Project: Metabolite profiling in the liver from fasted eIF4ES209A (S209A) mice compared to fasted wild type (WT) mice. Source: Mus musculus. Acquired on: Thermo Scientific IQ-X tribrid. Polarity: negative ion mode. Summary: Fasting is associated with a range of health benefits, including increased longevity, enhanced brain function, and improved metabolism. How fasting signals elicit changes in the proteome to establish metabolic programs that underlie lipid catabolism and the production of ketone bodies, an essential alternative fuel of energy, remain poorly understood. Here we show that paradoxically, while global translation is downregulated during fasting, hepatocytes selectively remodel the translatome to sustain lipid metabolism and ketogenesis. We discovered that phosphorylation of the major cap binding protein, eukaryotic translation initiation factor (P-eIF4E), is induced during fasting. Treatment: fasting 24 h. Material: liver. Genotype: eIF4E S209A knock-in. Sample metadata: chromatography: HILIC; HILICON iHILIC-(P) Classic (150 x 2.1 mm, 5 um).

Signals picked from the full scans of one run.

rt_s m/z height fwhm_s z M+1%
392 73.030 3.1e5 9 1 3
392 146.082 3.0e5 8 1 6
395 165.034 1.1e6 7 1 4
397 195.051 4.2e7 10 1 7
397 177.040 9.0e5 9 1 6
397 75.009 2.6e5 7 1 3
398 102.056 1.7e6 6 1 4
398 391.109 1.2e6 9 1 25
403 102.056 1.2e6 8 1 6
404 165.019 3.1e5 18 1 8
407 376.136 4.0e5 9 1 15
407 250.093 3.3e5 8 1 9
407 130.051 3.1e5 9 1 5
409 348.087 3.0e6 9 1 13
409 173.540 6.5e5 9 2 12
409 89.024 6.3e5 6 - -
409 280.104 2.9e5 9 1 11
410 308.099 9.5e5 9 1 12
410 347.103 3.4e5 9 1 17
412 165.040 1.6e6 9 1 5
412 89.024 8.9e5 8 - -
412 320.092 4.3e5 8 1 10
412 123.902 3.3e5 15 - -
413 147.030 9.5e5 15 1 5
413 191.020 6.6e5 14 1 6
413 371.083 3.0e5 9 1 12
415 215.033 2.9e5 9 1 5
416 175.025 2.0e7 16 1 7
416 115.004 1.5e6 13 1 4
416 87.009 5.6e5 12 1 3
416 71.014 4.1e5 9 - -
418 383.115 4.9e5 9 1 15
420 508.129 3.0e5 9 1 20
424 124.007 5.8e7 15 1 2
424 79.957 2.0e6 12 - -
424 749.081 1.5e6 13 1 21
424 624.066 1.2e6 15 1 19
424 874.095 1.1e6 12 1 29
424 300.040 1.1e6 13 1 9
424 174.017 7.0e5 21 - -
424 118.051 6.0e5 10 1 6
424 125.007 4.4e5 15 - -
425 572.080 3.2e6 9 1 20
425 499.052 2.5e6 15 1 12
425 285.536 6.5e5 9 2 18
425 134.047 3.0e5 9 1 6
427 249.022 5.8e6 15 1 4
427 288.120 1.3e6 9 1 11
427 124.009 8.9e5 21 1 7
427 413.135 5.6e5 9 1 15
427 124.002 3.1e5 12 - -
434 411.075 4.6e5 9 1 13
436 113.024 2.6e6 12 1 5
436 432.129 5.1e5 15 1 15
436 94.981 4.7e5 22 - -
436 87.009 4.1e5 19 - -
437 195.051 2.3e7 10 1 7
437 129.019 9.1e5 15 1 5
437 143.035 9.0e5 10 1 6
437 71.014 8.5e5 7 1 4
437 85.029 5.6e5 10 1 4
437 159.030 4.3e5 10 1 7
437 131.035 3.7e5 12 1 6
437 95.014 2.7e5 10 1 6
439 113.025 2.2e6 6 1 0
439 101.024 1.9e6 26 1 4
439 89.024 1.9e6 12 1 3
439 179.056 1.1e6 9 1 6
439 215.033 7.6e5 10 1 7
439 119.035 4.1e5 9 1 5
439 403.556 3.1e5 9 2 29
440 146.046 4.7e5 7 1 5
441 353.096 3.1e5 10 1 12
443 88.040 1.2e7 10 1 0
443 125.018 5.4e6 9 1 5
443 307.115 2.9e6 9 1 13
443 154.062 2.7e6 12 1 6
443 98.007 9.6e5 9 1 3
443 228.081 9.2e5 10 1 10
443 187.072 8.9e5 9 1 7
443 89.044 4.2e5 9 1 12
443 457.170 3.3e5 7 1 20
443 169.008 2.9e5 9 1 7
443 267.072 2.8e5 9 1 10
444 246.098 1.5e6 7 1 11
444 130.062 1.1e6 9 1 4
444 242.080 5.9e5 7 1 7
444 387.165 5.0e5 7 1 14
444 381.110 4.1e5 9 1 11
444 135.030 2.9e5 22 1 5
444 485.184 2.4e5 7 1 21
446 171.006 3.5e6 9 1 3
446 318.096 9.0e5 9 1 10
446 256.096 4.7e5 9 1 9
446 197.022 4.2e5 9 1 6
447 116.035 3.1e5 10 1 4
449 543.163 5.6e5 7 1 21
449 129.019 4.2e5 19 - -
449 236.078 3.0e5 10 1 8
450 664.118 1.4e6 9 1 27
450 202.072 1.2e6 9 1 9
450 108.013 4.8e5 6 - -
450 249.055 4.2e5 7 1 6
450 411.075 2.7e5 7 1 9
450 91.022 2.6e5 65 - -
450 830.231 2.6e5 7 1 31
450 71.515 2.4e5 6 - -
452 573.128 6.9e6 7 1 20
452 860.195 2.2e6 7 1 29
452 331.555 4.8e5 9 2 25
452 985.210 3.2e5 6 1 29
452 951.185 2.9e5 7 1 32
453 286.060 6.6e7 10 1 9
453 166.018 9.6e6 10 1 4
453 187.061 2.4e5 9 - -
455 633.123 5.8e6 7 1 21
455 920.191 1.2e6 7 1 36
455 980.186 7.1e5 7 1 36
456 611.161 4.0e5 7 1 26
457 346.056 2.8e7 10 1 10
457 693.119 3.3e6 9 1 24
459 145.062 3.3e7 9 1 5
459 127.051 3.3e6 9 1 5
459 593.144 2.1e6 7 1 23
459 324.094 1.0e6 9 1 13
459 99.045 3.3e5 4 1 7
459 109.041 3.1e5 9 1 6
459 151.013 2.8e5 10 - -
459 146.059 2.6e5 9 1 8
460 653.140 5.2e6 7 1 25
460 161.046 4.1e6 9 1 7
460 131.046 4.0e5 9 1 6
460 129.541 2.9e5 7 - -
462 306.076 4.5e7 9 1 11
462 152.535 3.7e6 9 2 11
462 613.160 7.3e5 6 1 23
462 89.024 6.8e5 55 - -
462 272.089 4.8e5 9 1 12
462 74.025 3.3e5 10 - -
463 110.985 4.4e6 9 1 1
463 78.959 2.9e6 9 - -
463 145.051 4.8e5 9 - -
465 969.185 1.0e6 6 1 40
465 774.094 2.9e5 7 1 25
466 188.056 1.4e7 9 1 8
466 128.035 2.7e6 13 1 5
466 170.046 8.1e5 9 1 7
466 144.067 2.9e5 9 - -
468 146.046 1.4e7 10 1 6
468 662.102 3.6e6 9 1 25
468 540.054 2.8e6 9 1 18
468 102.056 1.1e6 10 1 4
468 264.041 1.1e6 9 1 7
468 809.155 4.9e5 7 1 31
470 121.041 1.1e6 25 1 6
472 166.029 4.6e5 9 1 3
473 74.025 1.4e6 4 1 5
473 193.035 1.0e6 10 1 6
473 103.004 4.9e5 10 1 2
476 74.025 3.2e6 7 1 2
476 254.982 1.8e6 9 1 6
476 195.051 1.8e6 9 1 6
476 104.035 1.1e6 7 1 3
476 135.030 5.3e5 18 1 4
476 175.025 4.4e5 9 1 7
476 165.019 3.3e5 22 1 9
478 468.130 1.2e6 9 1 18
478 205.072 1.0e6 9 1 7
478 147.030 6.8e5 10 1 5
478 220.065 6.5e5 9 1 9
479 132.030 8.4e6 10 1 4
479 115.004 3.3e5 7 1 4
481 174.041 1.1e6 9 1 6
482 766.108 3.0e6 10 1 26
482 214.049 2.5e6 9 1 6
482 160.062 2.3e6 9 1 6
482 96.970 1.3e6 12 - -
482 308.099 2.7e5 9 1 15
484 382.551 3.2e6 10 2 26
484 273.038 1.6e6 9 1 8
484 254.698 8.6e5 9 3 26
485 96.970 1.5e6 6 - -
485 244.059 4.2e5 9 1 7
485 182.059 4.0e5 9 1 5
487 224.023 2.4e6 9 1 6
487 131.035 4.2e5 7 1 10
488 218.067 2.6e6 8 1 8
488 357.104 5.6e5 9 1 13
491 156.030 3.9e6 8 1 6
491 112.041 4.4e5 8 1 6
491 390.081 4.3e5 6 1 12
491 174.088 2.6e5 8 1 7
493 161.046 5.4e6 8 1 7
493 143.035 8.1e5 9 1 6
493 99.045 6.0e5 8 1 5
494 78.959 1.7e6 6 - -
496 171.006 2.3e7 9 1 4
496 343.020 8.1e6 7 1 7
497 117.019 1.2e7 4 1 0
497 78.959 2.1e6 7 - -
